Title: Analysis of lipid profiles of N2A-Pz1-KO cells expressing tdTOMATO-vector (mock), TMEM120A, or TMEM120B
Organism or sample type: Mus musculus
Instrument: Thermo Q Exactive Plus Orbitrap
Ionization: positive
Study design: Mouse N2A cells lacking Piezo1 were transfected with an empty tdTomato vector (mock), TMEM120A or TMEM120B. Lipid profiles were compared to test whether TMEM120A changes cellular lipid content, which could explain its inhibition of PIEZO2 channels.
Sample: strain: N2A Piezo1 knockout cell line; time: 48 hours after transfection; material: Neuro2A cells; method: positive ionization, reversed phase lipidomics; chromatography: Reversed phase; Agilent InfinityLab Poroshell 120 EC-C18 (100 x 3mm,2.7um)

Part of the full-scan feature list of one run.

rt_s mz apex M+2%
461 404.219 4.3e5 -
461 431.219 3.6e5 -
461 432.250 3.1e5 -
462 344.298 2.0e5 -
464 484.254 5.9e5 -
464 554.332 1.6e5 -
465 409.237 6.8e5 -
465 382.316 6.6e5 -
465 568.347 1.6e5 -
466 208.206 1.8e5 -
466 332.279 1.5e5 -
467 244.227 7.6e5 -
467 305.232 2.1e5 -
467 256.299 5.9e5 -
467 441.372 3.2e5 -
467 440.277 2.9e5 -
467 327.214 2.3e5 -
468 302.305 7.5e5 -
468 455.387 6.4e5 -
468 322.258 5.1e5 -
468 616.176 5.1e5 -
469 210.193 3.0e5 -
469 311.126 2.6e5 -
470 469.403 4.0e5 -
471 298.346 5.6e5 -
472 211.169 3.1e5 -
473 310.201 4.5e5 -
473 330.263 5.7e5 -
473 242.284 1.6e5 -
474 335.219 3.0e5 -
475 261.206 5.8e5 -
475 283.187 5.2e5 -
475 223.169 1.9e5 -
476 437.373 4.3e5 -
476 223.063 3.8e5 -
476 349.059 2.4e5 -
476 360.327 2.4e5 -
476 278.232 2.1e5 -
476 313.237 1.7e5 -
476 297.082 1.5e5 -
477 429.201 2.7e5 -
477 459.355 1.7e5 -
477 470.841 1.6e5 -
478 414.182 1.0e6 -
478 307.094 8.8e5 -
478 477.943 4.8e5 -
478 453.905 2.6e5 -
478 436.239 1.6e5 -
478 450.872 1.4e6 -
478 225.182 2.9e5 -
478 455.870 2.6e5 -
478 448.917 2.5e5 -
478 479.940 2.1e5 -
478 298.274 2.0e5 -
478 253.216 1.6e5 -
479 428.198 1.0e6 -
479 302.138 9.8e5 -
479 328.081 5.5e5 -
479 285.112 4.8e5 -
479 324.250 3.1e5 -
479 344.104 2.2e5 -
479 435.885 2.0e5 -
479 332.119 1.7e5 -
480 451.908 8.3e5 -
480 219.195 2.4e5 -
480 414.321 2.1e5 -
480 450.255 1.8e5 -
481 433.888 4.6e5 -
481 223.169 2.2e5 -
482 374.326 3.1e5 -
482 500.261 2.9e5 -
482 458.861 2.3e5 -
482 272.294 2.0e5 -
482 239.164 1.8e5 -
483 445.917 1.3e6 -
483 456.864 9.1e5 -
483 331.187 3.3e5 -
483 434.882 1.6e6 -
483 475.946 5.4e5 -
483 291.195 4.3e5 -
483 278.247 2.9e5 -
483 542.308 1.9e5 -
484 436.879 4.1e5 -
484 453.873 2.6e5 -
484 300.165 2.5e5 -
484 328.215 1.6e5 -
485 432.265 4.6e5 -
485 473.948 3.3e5 -
485 708.285 2.2e5 -
485 468.844 1.8e5 -
486 441.333 7.2e5 -
486 201.163 4.4e5 -
486 213.185 4.1e5 -
486 345.160 3.5e5 -
486 294.206 2.8e5 -
486 265.216 2.6e5 -
486 381.109 2.4e5 -
486 294.263 1.9e5 -
486 239.200 1.6e5 -
487 277.179 1.5e6 -
487 299.161 1.2e6 -
487 221.117 4.8e5 -
487 203.106 4.1e5 -
487 223.169 2.2e5 -
487 338.289 1.6e5 -
488 416.243 1.5e6 -
488 219.174 5.9e5 -
488 707.282 4.5e5 -
488 466.292 2.0e5 -
489 243.195 2.1e5 -
489 238.143 1.9e5 -
490 211.111 2.9e5 -
490 286.274 2.2e5 -
490 225.185 1.9e5 -
490 372.241 1.7e5 -
490 297.203 1.6e5 -
491 374.196 3.0e5 -
491 367.142 1.8e5 -
492 329.316 9.4e5 -
492 372.310 8.8e5 -
492 460.293 3.9e5 -
492 416.267 3.1e5 -
492 335.165 2.2e5 -
492 219.138 1.7e5 -
493 496.266 1.6e6 4
493 288.253 1.3e6 -
493 259.190 7.3e5 -
493 269.247 6.0e5 -
493 310.235 4.3e5 -
493 350.172 3.7e5 45
493 380.336 1.9e5 -
493 357.147 1.9e5 -
493 572.436 1.7e5 -
493 330.209 4.0e5 -
493 504.320 3.0e5 -
493 236.066 1.7e5 -
494 281.172 1.2e6 -
494 335.279 6.9e5 -
494 501.408 1.7e5 -
495 340.251 1.7e5 -
495 553.277 1.7e5 -
496 277.216 4.6e5 -
497 422.383 2.8e5 -
497 436.399 2.1e5 -
497 528.410 1.7e5 -
497 233.211 1.7e5 -
497 286.237 1.6e5 -
498 378.357 9.0e5 -
498 301.177 6.5e5 -
498 357.261 4.0e5 -
499 361.273 9.5e5 -
499 353.309 4.0e5 -
500 266.209 6.8e5 -
500 295.224 2.6e5 -
500 315.195 2.6e5 -
501 392.373 3.3e5 -
501 318.300 2.6e5 -
501 484.384 2.4e5 -
501 207.174 1.7e5 -
501 483.271 1.6e5 -
502 336.310 4.6e5 -
502 341.093 2.2e5 -
502 448.342 1.6e5 -
503 313.234 1.1e6 -
503 249.185 1.0e6 -
503 358.367 1.0e6 -
503 269.208 9.5e5 -
503 664.462 2.1e5 -
503 383.188 2.1e5 -
503 480.334 1.7e5 -
503 725.350 9.3e5 -
503 416.336 5.4e5 -
503 440.358 4.3e5 -
503 354.276 3.5e5 -
503 526.277 3.4e5 -
503 265.256 3.1e5 -
503 400.341 1.8e5 -
503 267.193 1.7e5 -
504 302.268 1.2e6 -
504 235.169 9.5e5 -
504 448.341 2.5e5 -
504 219.210 1.9e5 -
504 388.341 1.6e5 -
505 326.377 1.2e6 -
505 638.329 1.1e6 -
505 267.171 8.3e5 -
505 474.280 5.8e5 -
505 673.449 2.7e5 -
505 383.216 2.6e5 -
505 239.200 2.6e5 -
505 630.191 2.0e5 -
505 337.273 1.9e5 -
505 665.266 1.8e5 -
505 352.286 1.6e5 -
506 361.231 6.0e5 -
506 225.148 4.6e5 -
506 361.206 4.3e5 -
506 472.339 3.9e5 -
506 378.231 2.9e5 -
506 620.436 2.3e5 -
